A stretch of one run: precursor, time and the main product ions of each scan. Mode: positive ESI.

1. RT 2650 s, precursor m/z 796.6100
184.0115: 100,
184.9973: 11,
185.9881: 3,
653.5820: 3,
654.5829: 4,
655.5775: 30,
737.5126: 4

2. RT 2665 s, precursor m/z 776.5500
184.0421: 7,
387.3205: 39,
390.3091: 100,
391.3154: 2,
416.3209: 6,
591.6040: 3,
635.5801: 8,
758.6332: 15

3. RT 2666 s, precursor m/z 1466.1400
705.6008: 8,
706.6089: 100,
720.6158: 11,
732.6898: 17,
734.6653: 13,
760.6072: 87,
761.6150: 10,
774.7413: 12,
943.6954: 14,
944.7555: 7

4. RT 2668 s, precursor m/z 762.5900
184.0603: 100,
185.0475: 29,
186.0576: 10,
378.2822: 7,
385.3563: 3

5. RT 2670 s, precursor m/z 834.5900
184.0114: 100,
185.0129: 2,
649.5476: 5,
650.5513: 6,
651.5706: 7,
747.5206: 3,
773.6757: 3,
774.5549: 42,
775.5523: 40,
776.5771: 2

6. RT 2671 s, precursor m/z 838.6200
184.0026: 100,
184.9883: 20,
185.9975: 5,
653.5783: 20

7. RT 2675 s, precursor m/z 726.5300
337.2520: 22,
362.2708: 12,
363.2787: 10,
364.2554: 34,
365.2567: 39,
366.2645: 22,
388.2595: 12,
390.2931: 100,
585.5718: 81,
708.5658: 29

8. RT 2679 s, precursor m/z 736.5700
184.0723: 100,
185.0759: 27,
186.0767: 10

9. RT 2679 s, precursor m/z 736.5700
184.0310: 100,
185.0130: 31,
186.0178: 13,
376.3525: 3,
378.3185: 5

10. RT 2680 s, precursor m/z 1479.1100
718.6224: 100,
719.6151: 83,
732.7183: 10,
733.6998: 11,
745.7482: 13,
760.6042: 71,
761.6121: 62,
774.6584: 13,
775.7169: 16,
1420.2188: 11

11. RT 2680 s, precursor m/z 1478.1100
692.6772: 9,
717.6176: 7,
718.6075: 100,
732.6982: 11,
744.7159: 8,
760.6489: 60,
761.6011: 7,
774.7484: 14,
943.7618: 9,
1419.2222: 7

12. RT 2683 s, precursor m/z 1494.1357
732.6105: 7,
733.6071: 11,
734.5861: 89,
748.6226: 12,
760.6028: 100,
761.5605: 12,
762.6653: 6,
774.6144: 15,
943.7620: 5,
1435.1622: 9

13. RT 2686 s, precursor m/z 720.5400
184.0328: 19,
185.0162: 2,
577.5808: 10,
578.6024: 14,
579.5655: 100,
580.4721: 2

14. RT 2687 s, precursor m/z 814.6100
184.0133: 100,
184.9884: 22,
186.0250: 8,
629.5836: 15,
673.5420: 48,
691.5679: 4,
755.5226: 9,
771.5231: 55,
772.6590: 2

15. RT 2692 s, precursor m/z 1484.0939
718.7606: 61,
721.6745: 40,
734.6288: 38,
735.6429: 100,
736.7086: 41,
748.6721: 58,
749.6918: 95,
766.7201: 53,
768.6116: 46,
792.5862: 39

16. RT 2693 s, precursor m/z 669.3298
277.2794: 9,
295.2874: 76,
339.9994: 26,
650.7980: 3,
652.2642: 100

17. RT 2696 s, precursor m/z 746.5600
184.0160: 37,
184.9668: 3,
603.5907: 8,
604.6209: 14,
605.5800: 100,
606.5327: 2,
703.5070: 6

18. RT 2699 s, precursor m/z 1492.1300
706.6472: 17,
732.6202: 100,
734.6337: 6,
746.6212: 11,
758.6742: 7,
760.6061: 81,
774.6436: 14,
786.6876: 15,
943.7340: 7,
1433.2150: 7

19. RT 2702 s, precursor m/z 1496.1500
734.6426: 59,
735.6268: 100,
736.6312: 48,
748.7119: 12,
749.7372: 17,
760.6339: 52,
761.6320: 98,
762.6333: 62,
775.6031: 15,
776.7109: 10

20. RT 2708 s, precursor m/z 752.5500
363.2732: 11,
364.2518: 15,
365.2649: 20,
390.2729: 37,
391.2731: 12,
392.2877: 23,
393.3000: 27,
394.2830: 15,
611.5634: 100,
734.5720: 22

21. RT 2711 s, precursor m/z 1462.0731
603.6965: 45,
704.6929: 42,
718.6545: 100,
730.6790: 60,
732.7156: 56,
744.7020: 87,
746.8298: 41,
759.7213: 43,
770.6219: 62,
884.6559: 42

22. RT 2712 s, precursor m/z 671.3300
295.3327: 57,
296.3238: 22,
297.2481: 31,
339.9936: 10,
341.0753: 6,
341.9586: 11,
615.4934: 14,
652.7349: 8,
653.6384: 35,
654.3346: 100

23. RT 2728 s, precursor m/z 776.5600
184.0308: 32,
185.0123: 9,
364.2534: 16,
387.2873: 35,
390.2657: 100,
413.3082: 8,
418.3218: 22,
591.5681: 6,
635.5789: 10,
758.5930: 19

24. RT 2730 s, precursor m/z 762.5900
184.0422: 100,
185.0351: 28,
186.0181: 11,
378.2766: 7,
385.2842: 2

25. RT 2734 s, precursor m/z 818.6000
184.0242: 100,
184.8769: 3,
508.4011: 2,
550.3705: 9,
552.3725: 3,
633.6147: 22,
677.5938: 47,
758.5287: 5,
759.5745: 14

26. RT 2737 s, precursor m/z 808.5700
183.9869: 76,
184.9551: 2,
625.5330: 18,
652.7185: 3,
653.5566: 8,
749.5247: 100

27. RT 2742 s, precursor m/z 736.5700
184.0251: 100,
185.0027: 36,
186.0223: 16,
359.2357: 3,
376.3689: 2,
378.2872: 7,
693.5964: 2,
718.6321: 4

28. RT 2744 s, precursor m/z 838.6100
183.9962: 67,
184.9861: 15,
185.9780: 4,
261.9824: 3,
652.6212: 3,
653.5462: 100,
654.5203: 2

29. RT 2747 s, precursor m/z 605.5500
135.0598: 9,
247.2000: 19,
249.2635: 8,
265.2193: 100,
266.2187: 39,
267.2169: 44,
321.2822: 19,
322.2848: 10,
531.5256: 22,
549.4381: 30

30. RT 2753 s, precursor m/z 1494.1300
733.6364: 17,
734.6129: 88,
748.6737: 12,
760.6214: 100,
761.6327: 16,
762.6712: 8,
774.6384: 17,
943.6978: 14,
944.7952: 7,
1435.2203: 7

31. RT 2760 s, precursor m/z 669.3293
277.2957: 7,
295.2457: 69,
339.9792: 22,
545.5822: 2,
557.4507: 3,
613.4572: 45,
650.8421: 3,
652.2265: 100

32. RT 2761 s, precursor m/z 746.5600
184.0076: 95,
184.9567: 8,
603.5714: 8,
604.5829: 13,
605.5841: 100,
703.5023: 7

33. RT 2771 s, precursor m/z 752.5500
363.2730: 30,
364.2360: 16,
365.2388: 9,
389.3172: 8,
390.2646: 100,
392.2655: 14,
393.2656: 16,
394.2795: 9,
611.5610: 52,
734.5691: 24

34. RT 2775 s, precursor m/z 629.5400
203.1574: 4,
204.1465: 3,
269.1975: 4,
270.2123: 5,
271.1951: 4,
341.3082: 70,
342.3020: 100,
343.3006: 56,
344.2847: 2,
345.2704: 6

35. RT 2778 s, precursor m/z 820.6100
184.0203: 100,
184.9948: 11,
185.9912: 2,
550.2998: 3,
551.3582: 7,
552.4448: 2,
554.3884: 3,
679.6013: 35,
760.5540: 2

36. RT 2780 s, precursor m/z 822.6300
184.0310: 100,
184.9882: 7,
508.4844: 2,
637.6187: 3,
639.5619: 6,
681.6173: 12,
763.5422: 17,
764.6706: 3

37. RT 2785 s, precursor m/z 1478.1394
718.5907: 94,
732.6364: 13,
734.6312: 17,
744.6207: 22,
758.6682: 5,
760.6264: 100,
774.6255: 16,
901.8373: 5,
943.7180: 9,
1419.2109: 7

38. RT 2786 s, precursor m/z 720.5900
184.0397: 100,
185.0310: 18,
186.0358: 6,
280.2754: 4,
479.3563: 3,
480.4259: 2,
577.5632: 2,
578.5845: 4,
579.5745: 26,
720.5858: 4

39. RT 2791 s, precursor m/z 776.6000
184.0201: 100,
185.0230: 23,
185.9912: 8,
387.3046: 7,
390.2513: 16,
392.2977: 6,
758.5703: 5

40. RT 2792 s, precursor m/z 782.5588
184.0204: 66,
184.8154: 2,
599.5379: 17,
627.5914: 71,
641.5989: 6,
722.6754: 3,
723.5370: 100,
724.4861: 3

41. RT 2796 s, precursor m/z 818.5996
184.0453: 100,
508.3965: 3,
550.3448: 16,
633.7079: 7,
676.5802: 2,
677.5883: 5,
759.5645: 12,
774.5468: 2

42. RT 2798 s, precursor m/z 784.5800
184.0116: 100,
185.0118: 4,
600.6182: 3,
601.5419: 3,
628.5754: 4,
629.5775: 17,
723.6262: 2,
724.5436: 20,
725.5407: 18

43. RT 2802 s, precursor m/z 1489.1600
718.6948: 7,
719.6320: 7,
744.6200: 98,
745.6237: 100,
758.6953: 13,
759.6512: 15,
770.6281: 6,
771.7040: 8,
927.6653: 8,
928.6932: 8

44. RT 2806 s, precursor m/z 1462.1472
718.5911: 91,
732.6400: 12,
744.6154: 100,
758.6365: 13,
901.6400: 7,
927.7368: 7,
1403.1344: 5

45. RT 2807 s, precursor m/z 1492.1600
718.6085: 89,
732.5941: 32,
744.6303: 30,
745.6458: 17,
746.6486: 27,
747.6617: 24,
748.6376: 34,
760.6274: 21,
774.6206: 100,
788.6029: 18

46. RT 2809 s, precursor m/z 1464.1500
718.6252: 76,
719.6313: 67,
720.6560: 52,
732.7516: 12,
733.6655: 11,
744.6425: 49,
745.6787: 89,
746.6882: 100,
760.6721: 15,
1405.2706: 11

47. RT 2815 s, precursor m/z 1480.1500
718.6068: 56,
719.6104: 93,
720.5978: 74,
734.5933: 34,
735.6706: 22,
745.6140: 19,
746.6093: 37,
760.5871: 67,
761.6027: 100,
762.5997: 69

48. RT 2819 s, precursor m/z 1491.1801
744.6748: 62,
745.6380: 73,
746.6194: 100,
747.6234: 88,
758.7328: 10,
759.7135: 13,
760.6552: 17,
761.7067: 11,
772.7404: 8,
1432.1266: 12

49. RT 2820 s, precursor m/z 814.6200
183.9962: 100,
184.9919: 21,
185.9840: 6,
629.5919: 10,
755.5070: 4,
771.6143: 2

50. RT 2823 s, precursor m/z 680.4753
184.1787: 3,
393.3946: 2,
535.7368: 3,
557.5881: 5,
567.5513: 5,
568.4903: 6,
623.4026: 24,
624.4290: 100,
662.5051: 11,
663.5443: 10

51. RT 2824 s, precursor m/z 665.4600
552.3864: 6,
553.3835: 13,
608.5427: 26,
609.4253: 100,
610.1584: 4

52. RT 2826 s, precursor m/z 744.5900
184.0589: 100,
480.3483: 2,
504.4470: 10,
603.5872: 43

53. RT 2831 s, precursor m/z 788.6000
184.0136: 100,
185.0141: 24,
186.0010: 7,
603.5695: 19,
745.3973: 2

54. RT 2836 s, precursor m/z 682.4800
264.2994: 83,
345.2533: 15,
502.5776: 100,
520.5801: 26,
536.5745: 44,
549.3149: 17,
558.5551: 46,
626.5642: 30,
664.5908: 44,
665.5630: 44

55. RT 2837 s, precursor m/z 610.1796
149.0440: 12,
221.0830: 25,
239.0934: 15,
281.0495: 13,
285.0079: 37,
299.0599: 21,
355.0676: 100,
400.9822: 10,
496.2664: 9,
497.2691: 21

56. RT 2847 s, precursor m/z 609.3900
93.0690: 5,
94.0874: 5,
129.1442: 6,
137.9717: 5,
440.2055: 19,
441.2060: 23,
496.2677: 45,
497.2684: 100,
553.3317: 15,
596.4875: 5

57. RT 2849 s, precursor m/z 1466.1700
718.6067: 13,
719.6361: 19,
720.6365: 92,
721.6273: 10,
734.6365: 15,
746.6470: 100,
747.6470: 36,
748.6288: 19,
760.6371: 17,
903.6897: 9

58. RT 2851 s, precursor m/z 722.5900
184.0723: 100,
185.0759: 26,
186.0766: 11

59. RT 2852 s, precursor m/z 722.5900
184.0175: 100,
185.0087: 31,
186.0153: 12,
359.2128: 3,
364.2520: 9,
607.4073: 4,
663.4503: 65,
664.0942: 3

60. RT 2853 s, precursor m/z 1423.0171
705.6166: 85,
718.7172: 100,
719.7172: 49,
720.6897: 55,
745.6942: 51,
746.6254: 22,
747.8350: 26,
758.9344: 16,
901.7140: 39,
903.8459: 71

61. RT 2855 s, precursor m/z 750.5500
184.0753: 20,
185.0385: 8,
359.2672: 18,
361.3029: 15,
364.2619: 100,
387.3032: 51,
390.2941: 79,
392.3226: 62,
609.5522: 13,
732.5788: 36

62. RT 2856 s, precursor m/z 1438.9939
692.5986: 11,
718.6090: 63,
719.6931: 63,
720.6093: 100,
721.6130: 83,
732.6287: 12,
733.5956: 11,
734.6640: 11,
735.6008: 17,
746.6277: 10

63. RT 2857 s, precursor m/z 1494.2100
720.6545: 11,
734.6328: 8,
746.6656: 61,
747.6630: 100,
748.6610: 63,
760.6403: 16,
761.6759: 18,
762.6866: 11,
774.6583: 11,
930.7255: 8

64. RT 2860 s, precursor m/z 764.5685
184.0575: 31,
185.0441: 10,
186.0836: 8,
378.2605: 100,
387.2617: 47,
392.3394: 20,
404.2961: 10,
623.5854: 52,
663.4784: 18,
746.5585: 22

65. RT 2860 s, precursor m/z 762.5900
184.0554: 100,
185.0238: 32,
186.0451: 12,
378.2704: 4,
577.5600: 5

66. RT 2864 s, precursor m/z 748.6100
184.0280: 100,
185.0205: 29,
186.0252: 11,
364.2195: 8,
385.2738: 3,
705.6053: 2

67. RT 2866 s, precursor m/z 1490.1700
718.6107: 8,
720.6508: 6,
744.5956: 66,
745.8254: 6,
746.6141: 100,
758.6786: 11,
760.6250: 11,
772.6339: 16,
927.6638: 7,
1431.2135: 7

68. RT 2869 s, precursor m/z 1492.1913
720.5974: 6,
746.6123: 100,
747.6043: 98,
748.6318: 5,
760.6294: 17,
761.6948: 18,
772.7100: 6,
929.6686: 7,
930.6613: 8,
1434.2467: 7

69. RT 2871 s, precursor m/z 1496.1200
721.7300: 26,
746.7747: 35,
747.7244: 84,
748.6147: 100,
749.6254: 82,
750.7122: 26,
761.6953: 28,
762.6036: 20,
775.6597: 28,
1437.1852: 18

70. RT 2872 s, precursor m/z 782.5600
184.0154: 86,
184.8048: 2,
599.5351: 18,
627.5646: 76,
628.4866: 2,
641.5828: 41,
723.5170: 100

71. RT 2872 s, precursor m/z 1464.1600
718.6224: 56,
720.6104: 45,
732.6226: 14,
744.6300: 31,
746.6509: 100,
758.6140: 7,
760.6896: 11,
901.7252: 7,
929.6908: 6,
1405.1398: 7

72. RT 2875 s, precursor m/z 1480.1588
719.6615: 7,
720.6423: 100,
734.6263: 32,
746.6553: 29,
747.7634: 6,
748.6943: 9,
760.7299: 79,
774.6527: 13,
943.7167: 9,
1421.2419: 9

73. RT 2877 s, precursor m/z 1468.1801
720.6412: 57,
721.6398: 87,
722.6143: 50,
734.6596: 11,
735.5994: 15,
746.6289: 52,
747.6481: 100,
748.6086: 59,
761.6210: 13,
1409.2363: 12

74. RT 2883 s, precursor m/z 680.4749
169.0325: 7,
184.0518: 6,
277.1804: 5,
279.3071: 8,
368.4206: 6,
441.3781: 12,
567.2695: 5,
624.4965: 88,
662.6816: 18,
663.4797: 100

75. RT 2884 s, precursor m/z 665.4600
552.3898: 6,
553.3915: 13,
608.5320: 24,
609.4294: 100,
610.0766: 4

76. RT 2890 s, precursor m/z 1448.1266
704.5875: 28,
716.5130: 22,
718.5778: 58,
730.5657: 64,
744.7103: 90,
745.6823: 62,
746.6688: 100,
871.6117: 24,
901.7551: 22,
968.6251: 37

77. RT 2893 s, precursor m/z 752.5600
266.3102: 3,
361.2490: 14,
363.3054: 3,
364.2313: 100,
365.2168: 3,
389.2862: 49,
390.2629: 10,
392.2542: 50,
611.5487: 14,
734.5593: 22

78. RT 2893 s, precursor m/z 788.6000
183.9982: 100,
184.9964: 19,
186.0051: 5,
603.5615: 29

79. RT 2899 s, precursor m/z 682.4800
264.2185: 68,
441.2509: 24,
442.2629: 38,
502.5524: 100,
520.5615: 31,
562.5095: 85,
584.5275: 97,
664.5668: 35,
665.5886: 50,
673.7901: 13

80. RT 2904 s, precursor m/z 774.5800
184.0340: 100,
185.0095: 12,
186.0254: 4,
385.3646: 3,
390.2939: 12,
731.6066: 4

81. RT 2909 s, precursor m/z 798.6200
184.0394: 100,
185.0345: 18,
186.0258: 4,
657.5908: 3,
739.5338: 2,
755.5432: 16

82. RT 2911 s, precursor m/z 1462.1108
716.6734: 23,
718.6824: 100,
720.7174: 25,
730.7058: 12,
732.6080: 14,
742.6573: 10,
744.6442: 78,
746.6830: 37,
772.8719: 6,
927.7997: 6

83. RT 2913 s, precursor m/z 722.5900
184.0177: 100,
185.0115: 32,
186.0163: 13,
359.2073: 3,
364.2184: 7,
663.4858: 18

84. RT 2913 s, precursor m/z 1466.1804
719.6614: 5,
720.6132: 85,
734.6074: 13,
746.6357: 100,
747.6471: 8,
748.6313: 4,
760.7180: 15,
903.6528: 8,
929.7837: 8,
1407.1516: 7

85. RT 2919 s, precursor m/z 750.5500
184.0629: 14,
359.2933: 13,
361.2852: 18,
364.2795: 100,
387.3063: 46,
390.3074: 70,
392.3185: 43,
609.5833: 15,
707.5807: 28,
732.5950: 35

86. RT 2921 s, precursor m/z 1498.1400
716.6832: 24,
720.7549: 38,
735.7742: 17,
761.8882: 24,
763.7559: 100,
766.6724: 50,
768.8972: 20,
777.8364: 29,
794.8701: 32,
1439.4017: 37

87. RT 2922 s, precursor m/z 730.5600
184.0263: 19,
339.2741: 13,
340.2769: 21,
341.2670: 13,
390.2747: 60,
391.2694: 100,
392.2549: 63,
392.8672: 3,
589.5516: 26,
712.5770: 26

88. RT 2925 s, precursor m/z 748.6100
184.0313: 100,
185.0162: 26,
186.0232: 11,
364.2508: 22,
385.2690: 8,
730.6044: 4

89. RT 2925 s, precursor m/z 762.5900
183.9959: 100,
185.0058: 28,
186.0091: 11,
378.2332: 3,
577.5431: 5

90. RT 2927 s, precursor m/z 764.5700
184.0166: 40,
184.9834: 14,
186.0045: 11,
359.2296: 8,
378.2723: 100,
387.2931: 40,
406.2956: 35,
579.5750: 10,
623.5541: 60,
746.6262: 27

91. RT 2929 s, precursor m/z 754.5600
361.2896: 14,
362.2751: 26,
363.2817: 18,
365.2805: 3,
392.3281: 63,
393.3079: 100,
394.2928: 56,
613.5861: 23,
695.5076: 3,
736.6100: 31

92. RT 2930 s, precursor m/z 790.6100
184.0312: 50,
185.0175: 12,
186.0249: 4,
406.3198: 7,
605.5683: 100,
606.2384: 3,
635.6118: 2,
649.5601: 17,
731.5690: 2,
747.4940: 4

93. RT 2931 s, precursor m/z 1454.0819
720.6293: 100,
721.7678: 30,
722.6433: 13,
734.6910: 91,
735.8307: 10,
746.6927: 10,
747.7316: 29,
748.6774: 27,
761.7350: 10,
1395.0524: 18

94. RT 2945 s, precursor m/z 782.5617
184.0287: 53,
599.5261: 10,
627.5763: 17,
641.5869: 100,
723.5356: 61

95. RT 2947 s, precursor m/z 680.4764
184.1034: 7,
539.5614: 18,
568.4860: 6,
607.3781: 3,
623.5353: 8,
624.4330: 100,
625.3094: 5,
644.6953: 3,
662.4734: 35,
663.4435: 22

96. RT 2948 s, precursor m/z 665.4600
552.3812: 6,
553.3539: 13,
608.5437: 26,
609.4154: 100,
610.1446: 4

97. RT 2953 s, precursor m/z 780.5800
184.0045: 7,
387.2839: 23,
388.2903: 43,
389.2930: 28,
392.2970: 69,
393.2769: 100,
394.2770: 52,
419.2912: 7,
639.5957: 28,
762.5960: 30

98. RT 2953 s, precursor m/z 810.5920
184.0060: 100,
184.9805: 4,
625.5562: 7,
627.5624: 16,
669.5859: 3,
750.5871: 5,
751.5580: 99,
752.5412: 6

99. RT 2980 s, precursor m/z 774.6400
184.0279: 100,
185.0382: 15,
186.0334: 4,
390.2914: 4,
414.2835: 4,
633.5758: 8,
651.5833: 4,
731.5419: 47,
732.1761: 2

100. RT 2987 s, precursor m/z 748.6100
184.0116: 100,
184.9835: 25,
185.9987: 10,
364.2096: 25,
385.2470: 10,
730.5201: 6

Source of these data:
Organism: Homo sapiens
Acquired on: LTQ Orbitrap Velos
Preparation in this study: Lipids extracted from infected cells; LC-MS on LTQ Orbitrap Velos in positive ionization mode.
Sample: treatment: mock infection; method: lipidomics, positive ionization, LTQ Orbitrap Velos; strain: 2B4; dose: MOI 5; material: cells; time: 36 h post-infection
Title: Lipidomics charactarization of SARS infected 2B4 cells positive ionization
